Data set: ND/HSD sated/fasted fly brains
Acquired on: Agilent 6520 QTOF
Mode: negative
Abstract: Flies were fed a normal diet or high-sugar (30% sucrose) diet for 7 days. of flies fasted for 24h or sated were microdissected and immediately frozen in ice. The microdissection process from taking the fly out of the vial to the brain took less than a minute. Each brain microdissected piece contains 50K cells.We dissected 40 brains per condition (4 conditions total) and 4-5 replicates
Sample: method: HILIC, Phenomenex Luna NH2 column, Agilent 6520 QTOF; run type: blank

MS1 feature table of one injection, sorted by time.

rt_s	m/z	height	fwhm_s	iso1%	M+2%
283	129.092	6.7e2	84	-	-
283	417.078	6.1e2	7	-	-
283	212.914	5.7e2	8	-	-
283	286.101	5.6e2	25	-	-
283	281.248	5.4e2	19	-	-
284	192.903	1.1e3	37	-	-
284	1034.982	8.6e2	12	-	-
284	135.969	5.4e2	23	-	-
287	233.924	1.0e3	122	-	-
287	199.171	8.5e2	18	-	-
288	356.995	6.1e2	24	-	-
288	727.993	5.9e2	11	-	-
288	706.997	5.9e2	48	-	-
290	235.180	7.7e2	43	-	-
290	150.937	6.5e2	24	-	-
290	138.940	5.8e2	18	-	-
292	1034.992	7.1e2	10	-	-
292	254.960	6.2e2	11	-	-
293	256.235	6.6e2	26	-	-
295	288.910	8.6e2	16	-	-
295	330.914	6.8e2	21	-	-
296	807.991	7.3e2	28	-	-
298	997.019	1.1e3	13	-	-
298	261.058	1.0e3	88	-	-
298	958.966	8.6e2	18	-	-
298	114.925	8.1e2	7	-	-
298	275.103	5.9e2	28	-	-
298	121.027	5.8e2	14	-	-
298	352.856	5.5e2	14	-	-
299	156.947	1.0e3	6	-	-
300	257.925	6.4e2	24	-	-
302	254.956	6.0e2	9	-	-
303	606.003	6.1e2	12	-	-
304	212.919	6.8e2	10	-	-
304	254.906	6.6e2	19	-	-
305	227.201	7.8e2	62	-	-
305	256.238	7.3e2	7	-	-
305	379.254	5.5e2	11	-	-
306	212.912	5.5e2	42	-	-
307	212.073	6.1e2	22	-	-
309	199.171	6.8e2	14	-	-
310	605.996	8.4e2	34	-	-
312	463.112	9.9e2	28	-	-
313	225.077	5.9e2	19	-	-
314	338.896	6.9e2	28	-	-
314	706.989	6.7e2	13	-	-
314	967.260	5.7e2	9	-	-
315	396.864	8.3e2	43	-	-
315	325.021	7.6e2	14	-	-
315	310.901	6.0e2	7	-	-
316	254.958	6.8e2	17	-	-
317	330.914	6.4e2	17	-	-
318	186.974	8.2e2	26	-	-
318	241.215	7.5e2	13	-	-
320	269.248	1.1e3	21	-	-
320	335.898	7.4e2	10	-	-
320	150.936	6.0e2	13	-	-
320	235.182	5.4e2	14	-	-
321	138.941	5.5e2	11	-	-
322	249.029	1.2e3	30	-	-
323	330.910	8.2e2	7	-	-
323	352.853	7.8e2	14	-	-
324	281.247	8.0e2	26	-	-
324	152.931	5.5e2	7	-	-
325	177.039	9.8e2	17	-	-
325	351.220	5.7e2	24	-	-
326	337.900	9.2e2	23	-	-
327	337.896	7.7e2	14	-	-
328	330.917	1.1e3	11	-	-
328	335.902	8.5e2	17	-	-
328	234.922	6.9e2	18	-	-
328	352.858	5.8e2	9	-	-
328	794.008	5.8e2	38	-	-
329	120.038	8.1e2	43	-	-
329	706.996	5.9e2	15	-	-
329	209.934	5.8e2	36	-	-
330	358.878	6.3e2	35	-	-
331	292.894	1.2e3	5	-	-
331	288.908	1.0e3	30	-	-
331	138.938	7.3e2	41	-	-
332	152.033	5.5e2	18	-	-
333	156.947	1.3e3	145	-	-
333	396.861	9.9e2	30	-	-
333	199.172	7.4e2	17	-	-
333	94.981	6.7e2	24	-	-
335	1010.025	6.4e2	20	-	-
337	233.921	8.2e2	15	-	-
338	261.055	7.7e2	6	-	-
338	338.893	6.5e2	16	-	-
338	225.080	5.6e2	17	-	-
338	356.994	5.6e2	24	-	-
340	212.915	7.8e2	8	-	-
341	1031.980	6.4e2	33	-	-
343	257.924	7.2e2	75	-	-
343	727.995	6.2e2	40	-	-
343	358.875	5.8e2	14	-	-
345	330.916	7.4e2	13	-	-
345	112.985	5.6e2	49	-	-
346	225.077	5.7e2	9	-	-
348	177.040	1.2e3	24	-	-
